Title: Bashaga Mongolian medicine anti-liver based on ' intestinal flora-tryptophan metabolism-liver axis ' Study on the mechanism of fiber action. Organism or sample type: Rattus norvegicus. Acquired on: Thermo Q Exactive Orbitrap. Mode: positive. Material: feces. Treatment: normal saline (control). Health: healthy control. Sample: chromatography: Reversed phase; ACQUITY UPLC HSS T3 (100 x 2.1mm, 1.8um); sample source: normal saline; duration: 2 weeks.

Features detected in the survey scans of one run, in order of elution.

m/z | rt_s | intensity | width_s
210.0766 | 152 | 7.1e5 | 15
258.1453 | 152 | 7.1e5 | 15
300.1558 | 152 | 7.0e5 | 15
312.1451 | 152 | 6.5e5 | 17
309.1450 | 152 | 6.2e5 | 19
284.1610 | 152 | 6.1e5 | 21
348.1768 | 152 | 6.0e5 | 10
399.1766 | 152 | 5.8e5 | 17
312.1554 | 152 | 4.9e5 | 27
301.1402 | 152 | 4.7e5 | 23
299.1247 | 152 | 4.7e5 | 23
278.1504 | 152 | 4.4e5 | 11
268.1297 | 152 | 4.4e5 | 21
301.1509 | 152 | 4.3e5 | 17
240.1344 | 152 | 4.3e5 | 21
311.1242 | 152 | 4.1e5 | 19
294.1452 | 152 | 4.1e5 | 32
114.0667 | 152 | 4.0e5 | 40
369.1659 | 152 | 3.9e5 | 8
233.1135 | 152 | 3.8e5 | 19
330.1662 | 152 | 3.7e5 | 19
329.1348 | 152 | 3.6e5 | 13
222.1128 | 152 | 3.4e5 | 30
159.1132 | 152 | 3.3e5 | 21
343.1504 | 152 | 2.8e5 | 21
244.1659 | 152 | 2.7e5 | 15
214.1189 | 154 | 1.5e6 | 15
160.0971 | 154 | 1.4e6 | 8
242.1027 | 154 | 1.2e6 | 15
148.0396 | 154 | 1.1e6 | 13
211.1082 | 154 | 1.1e6 | 19
253.1188 | 154 | 1.0e6 | 30
241.1187 | 154 | 9.1e5 | 19
237.1237 | 154 | 9.0e5 | 34
194.0816 | 154 | 8.8e5 | 17
260.1497 | 154 | 8.5e5 | 15
269.1137 | 154 | 8.4e5 | 11
354.2028 | 154 | 7.2e5 | 19
183.1132 | 154 | 7.1e5 | 13
216.1347 | 154 | 7.0e5 | 13
310.1765 | 154 | 7.0e5 | 19
239.1031 | 154 | 6.8e5 | 19
228.1235 | 154 | 6.4e5 | 32
275.1243 | 154 | 6.3e5 | 21
282.1453 | 154 | 5.8e5 | 15
294.1818 | 154 | 5.4e5 | 13
230.1027 | 154 | 5.2e5 | 21
283.1407 | 154 | 4.9e5 | 12
208.0971 | 154 | 4.5e5 | 17
173.1289 | 154 | 4.5e5 | 19
312.1923 | 154 | 4.3e5 | 23
118.0868 | 154 | 3.6e5 | 25
296.1500 | 154 | 3.4e5 | 21
298.1402 | 154 | 3.4e5 | 23
153.0662 | 154 | 3.4e5 | 19
310.1402 | 154 | 3.0e5 | 19
149.1077 | 154 | 2.4e5 | 14
228.1347 | 157 | 1.6e6 | 13
245.1500 | 157 | 1.6e6 | 17
160.1335 | 157 | 1.3e6 | 13
154.0866 | 157 | 1.1e6 | 13
184.1084 | 157 | 1.1e6 | 8
204.1235 | 157 | 9.4e5 | 19
114.9646 | 157 | 6.6e5 | 61
318.2027 | 157 | 5.9e5 | 13
207.1132 | 157 | 5.9e5 | 21
249.1236 | 157 | 5.1e5 | 26
323.1605 | 157 | 4.8e5 | 19
168.1022 | 157 | 3.9e5 | 23
193.0976 | 157 | 3.9e5 | 17
235.1080 | 157 | 3.6e5 | 26
117.9600 | 157 | 3.4e5 | 50
216.0872 | 157 | 3.4e5 | 8
213.0874 | 157 | 3.4e5 | 15
340.1507 | 157 | 3.4e5 | 15
296.1246 | 157 | 3.3e5 | 11
595.2772 | 159 | 1.7e6 | 8
354.1522 | 159 | 1.2e6 | 6
253.1550 | 159 | 1.2e6 | 17
181.1339 | 159 | 1.1e6 | 11
254.1390 | 159 | 1.0e6 | 13
280.1661 | 159 | 9.3e5 | 8
231.1457 | 159 | 8.7e5 | 15
332.1820 | 159 | 7.1e5 | 15
353.1712 | 159 | 5.2e5 | 15
289.1762 | 159 | 3.6e5 | 25
281.1500 | 161 | 1.9e6 | 17
279.1344 | 161 | 1.7e6 | 11
208.1336 | 161 | 1.6e6 | 8
252.1233 | 161 | 1.4e6 | 19
111.9689 | 161 | 1.4e6 | 53
360.2135 | 161 | 1.3e6 | 13
346.1978 | 161 | 9.9e5 | 13
295.1294 | 161 | 9.4e5 | 11
200.0922 | 161 | 9.3e5 | 15
270.1453 | 161 | 8.3e5 | 21
110.5222 | 161 | 7.2e5 | 11
241.1549 | 161 | 6.6e5 | 19
272.1609 | 161 | 6.5e5 | 21
154.0501 | 161 | 6.5e5 | 27
266.1390 | 161 | 5.9e5 | 23
191.0819 | 161 | 5.9e5 | 13
259.1657 | 161 | 5.8e5 | 15
364.2237 | 161 | 5.7e5 | 9
178.9911 | 161 | 5.7e5 | 53
332.1498 | 161 | 5.4e5 | 8
238.1441 | 161 | 5.4e5 | 11
265.1187 | 161 | 5.3e5 | 32
284.1248 | 161 | 4.8e5 | 21
139.0757 | 161 | 4.7e5 | 27
341.1825 | 161 | 4.7e5 | 17
371.1930 | 161 | 4.4e5 | 8
273.1083 | 161 | 4.0e5 | 17
339.1556 | 161 | 3.9e5 | 30
344.1818 | 161 | 3.8e5 | 32
325.1400 | 161 | 3.8e5 | 32
316.1871 | 161 | 3.7e5 | 26
324.1559 | 161 | 3.6e5 | 25
284.1134 | 161 | 3.5e5 | 15
212.1285 | 161 | 3.4e5 | 25
315.1920 | 161 | 3.4e5 | 13
308.1609 | 161 | 2.4e5 | 23
260.1609 | 163 | 2.1e6 | 11
149.0601 | 163 | 1.5e6 | 9
243.1344 | 163 | 1.3e6 | 29
343.1868 | 163 | 1.1e6 | 25
199.1445 | 163 | 1.1e6 | 19
338.1715 | 163 | 8.0e5 | 11
276.1346 | 163 | 7.8e5 | 23
301.1763 | 163 | 7.7e5 | 17
355.1982 | 163 | 7.7e5 | 8
329.1823 | 163 | 5.8e5 | 19
213.1601 | 163 | 5.6e5 | 23
214.1078 | 163 | 5.4e5 | 27
180.0660 | 163 | 5.4e5 | 11
350.1715 | 163 | 5.0e5 | 13
355.1506 | 163 | 4.9e5 | 11
164.1073 | 163 | 4.2e5 | 8
293.1139 | 163 | 3.6e5 | 21
285.1561 | 163 | 3.5e5 | 21
307.1294 | 163 | 3.5e5 | 26
282.1819 | 163 | 3.5e5 | 23
359.1926 | 163 | 3.4e5 | 11
294.1339 | 163 | 3.1e5 | 19
368.1822 | 163 | 3.1e5 | 21
343.1981 | 163 | 2.9e5 | 17
367.1868 | 163 | 2.5e5 | 13
174.9538 | 163 | 2.1e5 | 32
203.1395 | 165 | 2.1e6 | 11
189.1238 | 165 | 1.6e6 | 11
202.1078 | 165 | 1.3e6 | 11
184.0973 | 165 | 8.0e5 | 25
242.1504 | 165 | 7.9e5 | 13
148.1124 | 165 | 7.2e5 | 13
218.0929 | 165 | 6.0e5 | 17
219.1133 | 165 | 5.7e5 | 13
221.0924 | 165 | 4.4e5 | 15
267.1707 | 165 | 4.2e5 | 36
143.1183 | 165 | 3.9e5 | 11
358.1977 | 165 | 3.8e5 | 17
315.1667 | 165 | 3.7e5 | 8
317.1823 | 165 | 3.5e5 | 21
339.1920 | 167 | 1.0e6 | 11
216.1235 | 167 | 8.6e5 | 21
140.0709 | 167 | 6.9e5 | 30
389.2034 | 167 | 5.6e5 | 17
299.1717 | 167 | 5.5e5 | 8
362.1717 | 167 | 5.4e5 | 8
362.2080 | 167 | 4.6e5 | 17
280.1548 | 167 | 4.6e5 | 17
183.0768 | 167 | 4.3e5 | 11
366.1664 | 167 | 3.9e5 | 17
255.1706 | 167 | 3.8e5 | 21
211.1445 | 167 | 3.8e5 | 30
198.1242 | 167 | 3.5e5 | 9
318.1456 | 167 | 3.1e5 | 11
197.0814 | 167 | 2.6e5 | 15
126.0918 | 167 | 2.4e5 | 13
254.1027 | 169 | 1.7e6 | 9
206.0452 | 169 | 1.6e6 | 11
304.1872 | 169 | 1.1e6 | 11
163.0586 | 169 | 1.0e6 | 11
314.2079 | 169 | 9.5e5 | 13
293.1500 | 169 | 7.7e5 | 25
125.9646 | 169 | 6.9e5 | 103
233.1288 | 169 | 6.6e5 | 15
374.2292 | 169 | 6.5e5 | 9
199.9757 | 169 | 6.4e5 | 51
290.1715 | 169 | 6.0e5 | 23
274.1765 | 169 | 5.7e5 | 21
264.1598 | 169 | 5.5e5 | 13
357.2135 | 169 | 5.4e5 | 8
156.1023 | 169 | 4.9e5 | 11
222.1493 | 169 | 4.8e5 | 11
340.1872 | 169 | 4.1e5 | 34
291.1343 | 169 | 4.0e5 | 30
281.1862 | 169 | 4.0e5 | 13
230.1506 | 169 | 3.7e5 | 15
307.1656 | 169 | 3.6e5 | 32
250.2019 | 169 | 3.5e5 | 15
380.1820 | 169 | 3.4e5 | 13
277.1552 | 169 | 3.4e5 | 23
246.1241 | 169 | 3.4e5 | 15
326.2078 | 169 | 2.6e5 | 40
296.1973 | 169 | 2.3e5 | 15
319.1296 | 169 | 2.2e5 | 26
230.0485 | 171 | 1.9e6 | 9
324.2174 | 171 | 1.7e6 | 9
158.0274 | 171 | 1.4e6 | 9
116.0711 | 171 | 1.1e6 | 40
305.1709 | 171 | 9.5e5 | 13
313.1399 | 171 | 7.1e5 | 25
327.1919 | 171 | 5.8e5 | 26
305.1499 | 171 | 5.4e5 | 21
235.1444 | 171 | 5.4e5 | 23
381.2276 | 171 | 5.1e5 | 13
172.0972 | 171 | 5.0e5 | 38
207.0768 | 171 | 4.5e5 | 6
251.1030 | 171 | 4.2e5 | 17
328.1869 | 171 | 3.8e5 | 34
367.1507 | 171 | 2.6e5 | 11
333.1452 | 171 | 2.4e5 | 19
363.1920 | 171 | 2.4e5 | 19
384.2134 | 171 | 1.7e5 | 13
167.0707 | 171 | 1.6e5 | 13
319.1657 | 173 | 1.9e6 | 11
198.1129 | 173 | 1.8e6 | 15
328.2235 | 173 | 1.3e6 | 11
245.1612 | 173 | 7.7e5 | 9
285.1810 | 173 | 6.1e5 | 9
288.1811 | 173 | 4.7e5 | 15
351.1919 | 173 | 3.9e5 | 15
383.1815 | 173 | 3.2e5 | 9
192.0657 | 173 | 1.9e5 | 9
248.1497 | 176 | 1.7e6 | 9
190.1343 | 176 | 1.7e6 | 6
335.1606 | 176 | 1.6e6 | 11
146.0604 | 176 | 1.4e6 | 13
110.5223 | 176 | 1.3e6 | 15
134.0968 | 176 | 1.2e6 | 9
249.1601 | 176 | 1.2e6 | 13
260.1035 | 176 | 8.0e5 | 9
172.9567 | 176 | 7.0e5 | 28
321.1812 | 176 | 6.6e5 | 13
278.1140 | 176 | 4.9e5 | 9
227.1758 | 176 | 4.6e5 | 15
337.1402 | 176 | 3.7e5 | 32
115.0759 | 176 | 3.5e5 | 17
303.1347 | 176 | 3.5e5 | 19
296.1861 | 176 | 3.1e5 | 11
209.0925 | 176 | 2.9e5 | 25
287.1395 | 176 | 2.7e5 | 15
338.2077 | 176 | 2.6e5 | 21
312.1438 | 176 | 2.5e5 | 9
220.1548 | 178 | 1.9e6 | 11
223.1081 | 178 | 1.3e6 | 17
288.1923 | 178 | 9.3e5 | 11
266.1755 | 178 | 6.6e5 | 11
337.1761 | 178 | 5.6e5 | 28
188.1649 | 178 | 5.5e5 | 9
321.1449 | 178 | 4.6e5 | 30
382.1979 | 178 | 3.4e5 | 32
334.1767 | 178 | 3.3e5 | 17
261.1237 | 178 | 2.7e5 | 28
306.1454 | 178 | 2.6e5 | 9
225.1601 | 178 | 2.4e5 | 15
153.0550 | 178 | 2.1e5 | 23
201.1237 | 178 | 1.9e5 | 11
263.1392 | 180 | 2.1e6 | 15
286.1443 | 180 | 1.6e6 | 8
247.1081 | 180 | 9.5e5 | 11
277.1188 | 180 | 3.8e5 | 23
151.0757 | 180 | 3.1e5 | 61
317.1501 | 180 | 2.1e5 | 25
166.9833 | 180 | 1.9e5 | 27
349.1761 | 182 | 1.5e6 | 11
217.0975 | 182 | 1.3e6 | 6
137.0600 | 182 | 1.3e6 | 11
377.1461 | 182 | 1.2e6 | 6
493.2818 | 182 | 1.1e6 | 8
110.5222 | 182 | 1.1e6 | 8
391.1869 | 182 | 9.3e5 | 11
285.1238 | 182 | 8.7e5 | 11
164.0708 | 182 | 8.3e5 | 13
183.0657 | 182 | 8.2e5 | 6
286.1765 | 182 | 7.2e5 | 36
123.0445 | 182 | 6.5e5 | 19
342.2391 | 182 | 5.9e5 | 15
211.1696 | 182 | 4.6e5 | 13
236.1648 | 182 | 4.3e5 | 15
322.1764 | 182 | 4.2e5 | 8
261.0866 | 182 | 4.2e5 | 10
366.2028 | 182 | 3.9e5 | 30
571.3460 | 182 | 3.8e5 | 8
308.1861 | 182 | 3.5e5 | 9
352.1872 | 182 | 3.5e5 | 32
274.2016 | 182 | 3.0e5 | 13
320.1609 | 182 | 2.7e5 | 17
394.1978 | 182 | 2.5e5 | 15
290.1504 | 182 | 2.2e5 | 13
370.1976 | 182 | 1.7e5 | 17
344.0333 | 184 | 1.5e6 | 8
248.1397 | 184 | 1.2e6 | 13
211.1081 | 184 | 1.2e6 | 11
161.0124 | 184 | 1.1e6 | 6
333.1811 | 184 | 1.1e6 | 13
343.0251 | 184 | 9.4e5 | 8
161.0474 | 184 | 8.7e5 | 8
251.1758 | 184 | 8.4e5 | 13
359.2295 | 184 | 8.3e5 | 11
330.2391 | 184 | 8.2e5 | 8
234.1337 | 184 | 8.0e5 | 11
405.8071 | 184 | 7.9e5 | 8
308.1319 | 184 | 7.8e5 | 8
302.2077 | 184 | 7.7e5 | 19
498.2813 | 184 | 7.0e5 | 11
373.2452 | 184 | 7.0e5 | 8
247.1444 | 184 | 6.7e5 | 15
262.1190 | 184 | 6.6e5 | 15
355.2230 | 184 | 6.1e5 | 15
311.1468 | 184 | 5.9e5 | 13
313.1627 | 184 | 5.3e5 | 10
346.2338 | 184 | 4.9e5 | 8
212.1284 | 184 | 4.8e5 | 15
281.0998 | 184 | 4.3e5 | 8
167.0818 | 184 | 3.2e5 | 15
442.2702 | 184 | 3.1e5 | 8
323.1967 | 184 | 3.1e5 | 17
301.0858 | 184 | 3.0e5 | 15
260.1500 | 184 | 2.1e5 | 13
360.1926 | 184 | 1.7e5 | 15
144.0447 | 186 | 9.9e5 | 8
148.0395 | 186 | 9.1e5 | 15
332.2182 | 186 | 7.7e5 | 19
299.1276 | 186 | 3.8e5 | 10
322.2015 | 188 | 1.4e6 | 8
222.0764 | 188 | 1.3e6 | 10
520.2816 | 188 | 1.2e6 | 8
439.1870 | 188 | 1.2e6 | 8
207.1383 | 188 | 1.1e6 | 10
354.1451 | 188 | 9.4e5 | 8
362.2416 | 188 | 8.2e5 | 8
381.1910 | 188 | 8.1e5 | 8
363.2168 | 188 | 7.5e5 | 11
375.1918 | 188 | 6.9e5 | 17
518.8914 | 188 | 6.6e5 | 8
316.2235 | 188 | 5.8e5 | 23
285.1810 | 188 | 5.8e5 | 13
161.1328 | 188 | 5.4e5 | 12
202.0866 | 188 | 4.6e5 | 15
289.1186 | 188 | 4.0e5 | 13
342.2027 | 188 | 3.6e5 | 25
347.1967 | 188 | 3.4e5 | 12
263.1758 | 188 | 2.8e5 | 8
232.1910 | 190 | 1.3e6 | 10
344.2547 | 190 | 1.3e6 | 8
225.1487 | 190 | 1.2e6 | 12
393.2132 | 190 | 8.8e5 | 10
297.1124 | 190 | 8.6e5 | 6
178.0502 | 190 | 7.1e5 | 12
336.1919 | 190 | 6.1e5 | 12
260.1859 | 190 | 5.0e5 | 15
380.2181 | 190 | 4.4e5 | 8
316.2123 | 190 | 4.3e5 | 17
167.9988 | 190 | 3.8e5 | 61
289.1549 | 190 | 3.8e5 | 19
376.2236 | 190 | 3.2e5 | 8
223.1696 | 193 | 1.9e6 | 10
253.1802 | 193 | 1.6e6 | 8
243.1231 | 193 | 1.4e6 | 8
230.1754 | 193 | 1.0e6 | 8
197.0812 | 193 | 9.6e5 | 10
283.1157 | 193 | 9.0e5 | 10
269.1371 | 193 | 6.1e5 | 10
217.1591 | 193 | 4.9e5 | 12
177.1277 | 195 | 1.7e6 | 10
267.1208 | 195 | 1.6e6 | 8
181.1226 | 195 | 1.5e6 | 10
149.1328 | 195 | 9.1e5 | 10
254.0485 | 195 | 5.9e5 | 6
245.1386 | 195 | 5.8e5 | 10
283.2018 | 195 | 5.4e5 | 8
107.0861 | 195 | 3.8e5 | 29
318.1815 | 195 | 3.8e5 | 12
460.2734 | 195 | 3.7e5 | 8
241.1068 | 195 | 3.5e5 | 34
169.0863 | 195 | 2.7e5 | 19
312.1806 | 195 | 2.5e5 | 15
430.2998 | 195 | 2.4e5 | 12
181.9781 | 195 | 1.8e5 | 21
251.1645 | 197 | 1.8e6 | 19
577.3351 | 197 | 1.8e6 | 6
165.9833 | 197 | 1.7e6 | 70
171.9933 | 197 | 1.7e6 | 59
411.2858 | 197 | 1.6e6 | 21
144.1750 | 197 | 1.5e6 | 8
252.1597 | 197 | 1.5e6 | 12
250.1804 | 197 | 1.5e6 | 10
413.3023 | 197 | 1.4e6 | 38
437.1709 | 197 | 1.4e6 | 6
